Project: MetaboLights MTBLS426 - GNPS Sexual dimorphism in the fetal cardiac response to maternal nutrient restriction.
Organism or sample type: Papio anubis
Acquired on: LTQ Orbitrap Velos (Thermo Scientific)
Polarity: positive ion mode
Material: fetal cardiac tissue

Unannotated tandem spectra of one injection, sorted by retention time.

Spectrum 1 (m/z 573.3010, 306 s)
145.041 (5)
202.068 (100)
228.102 (5)
284.183 (12)
373.170 (37)
402.317 (10)
466.049 (5)
526.377 (11)
555.280 (6)

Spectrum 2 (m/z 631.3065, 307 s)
203.236 (6)
220.132 (5)
260.111 (70)
299.228 (5)
326.274 (4)
333.348 (5)
342.275 (8)
371.254 (18)
373.251 (100)
374.338 (11)
399.390 (4)
455.414 (7)
509.976 (5)
543.337 (5)
571.302 (7)
573.269 (6)
584.531 (8)
613.452 (15)
614.506 (7)

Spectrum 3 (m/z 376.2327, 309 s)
116.029 (100)
123.109 (9)
127.093 (5)
139.087 (4)
160.925 (9)
176.172 (10)
234.250 (16)
244.189 (14)
276.255 (4)
283.137 (12)
286.209 (9)
299.193 (6)
303.075 (7)
312.194 (8)
313.194 (11)
314.253 (4)
321.117 (4)
341.272 (17)
344.302 (12)
348.275 (5)
358.126 (31)
359.131 (41)

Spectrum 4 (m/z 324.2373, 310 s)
113.921 (5)
124.135 (5)
191.060 (5)
200.974 (6)
202.116 (7)
221.073 (7)
234.235 (6)
235.169 (7)
236.149 (10)
261.201 (16)
263.151 (11)
264.122 (13)
265.145 (11)
279.231 (100)
281.020 (7)
288.268 (22)
289.356 (18)
290.229 (6)
292.144 (7)
293.152 (27)
306.328 (65)
307.231 (81)

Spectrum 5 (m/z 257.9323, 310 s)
104.107 (72)
111.080 (39)
113.059 (44)
123.117 (76)
160.083 (60)
174.223 (30)
208.262 (36)
226.107 (100)
231.899 (32)
240.978 (37)
241.111 (46)
256.169 (30)

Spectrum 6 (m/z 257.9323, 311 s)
104.105 (18)
185.128 (4)
216.154 (4)
229.191 (4)
240.127 (31)
241.139 (100)

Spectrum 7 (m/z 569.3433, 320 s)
168.032 (100)
202.054 (64)
284.048 (5)
286.214 (5)
369.237 (19)
370.294 (5)
371.174 (5)
437.420 (8)
451.373 (8)
490.334 (7)
502.966 (5)
509.183 (9)
511.454 (11)
525.094 (5)
527.205 (7)
533.188 (8)
536.606 (7)
541.408 (6)
551.615 (12)
552.389 (5)
558.264 (9)
561.273 (8)

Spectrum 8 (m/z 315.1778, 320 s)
195.063 (2)
227.089 (12)
229.097 (3)
241.097 (13)
255.113 (19)
267.156 (2)
283.108 (34)
315.178 (100)

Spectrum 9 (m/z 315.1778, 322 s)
176.074 (6)
216.094 (43)
227.174 (6)
255.087 (10)
260.171 (6)
267.191 (7)
283.090 (100)
297.245 (14)
298.207 (5)

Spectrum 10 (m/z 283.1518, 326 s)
133.086 (8)
195.063 (100)
235.131 (10)
241.098 (9)
283.152 (39)

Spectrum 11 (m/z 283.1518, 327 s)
89.077 (20)
109.132 (7)
133.133 (25)
151.868 (9)
163.060 (8)
165.058 (10)
177.220 (29)
194.134 (11)
195.040 (94)
197.115 (11)
209.091 (7)
220.129 (7)
223.065 (15)
235.175 (26)
237.195 (13)
239.135 (17)
241.204 (14)
247.287 (8)
251.159 (15)
252.288 (6)
265.212 (100)
266.173 (8)

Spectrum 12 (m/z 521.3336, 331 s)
262.057 (6)
351.137 (4)
480.438 (5)
485.355 (100)
489.375 (8)
503.273 (12)
504.286 (32)
512.418 (12)

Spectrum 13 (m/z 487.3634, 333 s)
102.109 (6)
123.103 (6)
184.216 (68)
185.155 (58)
186.237 (30)
303.254 (24)
304.223 (50)
316.215 (11)
346.395 (5)
375.328 (13)
386.430 (15)
422.679 (5)
425.478 (7)
429.397 (21)
431.287 (100)
440.408 (7)
451.324 (7)
452.320 (5)
455.497 (10)
469.367 (18)
470.432 (6)
478.991 (42)

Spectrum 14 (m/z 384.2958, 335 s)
133.928 (82)
175.879 (77)
267.161 (100)
309.214 (81)

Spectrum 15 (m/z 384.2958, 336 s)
92.979 (5)
239.987 (4)
240.983 (6)
242.051 (5)
249.099 (4)
254.197 (7)
266.156 (6)
283.130 (5)
284.065 (6)
292.040 (4)
296.196 (5)
302.181 (8)
321.318 (8)
324.208 (9)
327.318 (5)
339.185 (12)
348.406 (13)
352.203 (19)
353.161 (5)
357.272 (7)
366.401 (35)
367.245 (100)

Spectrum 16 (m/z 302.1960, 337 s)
102.103 (39)
115.041 (6)
141.114 (7)
162.014 (14)
167.177 (6)
168.078 (39)
169.157 (42)
170.167 (34)
183.132 (9)
202.131 (22)
213.024 (6)
239.136 (20)
241.259 (12)
241.994 (11)
243.149 (9)
257.193 (9)
267.296 (21)
270.147 (15)
271.015 (10)
284.268 (100)
285.204 (39)
289.826 (6)

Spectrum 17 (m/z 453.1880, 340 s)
125.093 (16)
152.140 (18)
184.142 (24)
223.141 (17)
283.199 (27)
286.131 (19)
302.341 (30)
303.269 (21)
307.203 (18)
313.168 (23)
319.221 (31)
371.261 (24)
393.267 (30)
412.002 (18)
413.311 (21)
415.192 (18)
425.170 (18)
434.496 (16)
435.353 (100)
436.308 (32)
444.378 (18)
453.184 (94)

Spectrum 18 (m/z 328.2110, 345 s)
102.136 (16)
123.083 (7)
129.002 (5)
188.064 (14)
225.179 (13)
228.101 (100)
251.060 (5)
253.157 (8)
254.255 (13)
258.155 (13)
268.089 (5)
293.230 (6)
296.213 (6)
310.170 (11)
311.315 (13)

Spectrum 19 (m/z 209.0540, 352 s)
126.934 (32)
135.090 (12)
149.148 (16)
151.166 (9)
159.153 (8)
165.137 (15)
167.070 (21)
177.102 (8)
180.055 (6)
180.994 (100)
191.108 (47)

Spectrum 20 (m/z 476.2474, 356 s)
123.097 (5)
216.102 (100)
217.034 (7)
244.093 (14)
262.136 (72)
263.109 (4)
298.145 (5)
375.284 (6)
431.309 (18)
458.400 (25)
459.387 (34)

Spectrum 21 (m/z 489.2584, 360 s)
102.045 (10)
123.146 (7)
156.129 (8)
181.053 (6)
184.065 (7)
216.066 (12)
276.192 (11)
358.200 (6)
389.267 (100)
413.396 (5)
415.321 (12)
430.197 (7)
433.194 (13)
442.485 (28)
445.221 (11)
457.352 (26)
458.349 (5)
471.152 (42)
472.256 (19)
472.938 (7)
480.909 (69)
481.770 (9)

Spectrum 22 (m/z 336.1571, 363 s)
124.119 (10)
136.066 (100)
170.140 (5)
171.146 (7)
186.208 (6)
218.086 (17)
233.184 (7)
241.143 (16)
242.188 (71)
266.209 (9)
276.245 (8)
278.268 (11)
280.122 (5)
290.097 (6)
295.196 (20)
300.188 (29)
318.101 (32)
319.015 (12)
320.265 (7)
326.884 (5)

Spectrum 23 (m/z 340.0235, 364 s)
111.094 (8)
121.085 (5)
123.096 (6)
177.059 (5)
206.781 (11)
221.141 (12)
230.961 (7)
243.236 (6)
247.256 (7)
265.261 (6)
280.121 (4)
293.210 (25)
294.690 (6)
302.343 (7)
303.913 (8)
308.298 (12)
310.195 (6)
318.241 (18)
322.261 (100)
323.280 (13)

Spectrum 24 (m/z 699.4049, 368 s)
202.009 (34)
216.129 (40)
284.215 (22)
298.141 (28)
402.260 (16)
416.258 (16)
417.284 (4)
485.300 (51)
486.479 (4)
499.389 (21)
567.425 (24)
581.499 (33)
599.466 (100)
600.491 (9)
605.320 (5)
667.632 (5)
681.305 (7)

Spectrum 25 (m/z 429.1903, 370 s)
132.928 (14)
243.287 (5)
279.122 (100)
341.155 (5)
411.235 (80)

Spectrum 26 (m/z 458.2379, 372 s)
123.105 (10)
216.171 (80)
244.101 (100)
287.230 (9)
298.195 (6)
326.301 (5)
440.395 (8)
441.369 (32)
450.365 (10)

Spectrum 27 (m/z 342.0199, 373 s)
89.086 (6)
111.025 (5)
239.074 (14)
262.198 (6)
267.298 (7)
279.192 (14)
282.216 (14)
285.250 (7)
296.179 (7)
298.228 (12)
301.307 (6)
306.266 (7)
310.210 (9)
324.287 (100)

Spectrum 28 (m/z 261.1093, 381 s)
90.996 (6)
119.038 (6)
149.088 (4)
169.017 (7)
177.023 (9)
178.170 (5)
179.111 (10)
187.180 (15)
189.859 (6)
197.251 (7)
198.189 (8)
201.040 (12)
203.109 (21)
215.108 (14)
217.188 (20)
217.952 (9)
219.165 (23)
227.131 (5)
229.190 (21)
230.158 (5)
243.199 (100)
244.115 (23)

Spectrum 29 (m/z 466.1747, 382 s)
411.238 (10)
415.378 (9)
425.314 (5)
448.530 (13)
449.239 (100)
457.236 (12)
457.999 (13)

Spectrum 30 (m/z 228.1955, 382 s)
95.085 (61)
97.101 (25)
109.101 (45)
111.080 (7)
116.107 (26)
119.085 (10)
121.101 (5)
123.117 (36)
133.101 (14)
135.118 (5)
137.096 (10)
147.117 (10)
149.133 (5)
151.111 (7)
151.148 (17)
175.148 (100)
193.159 (67)
198.060 (5)
210.185 (74)
211.169 (22)
216.166 (5)
228.193 (84)
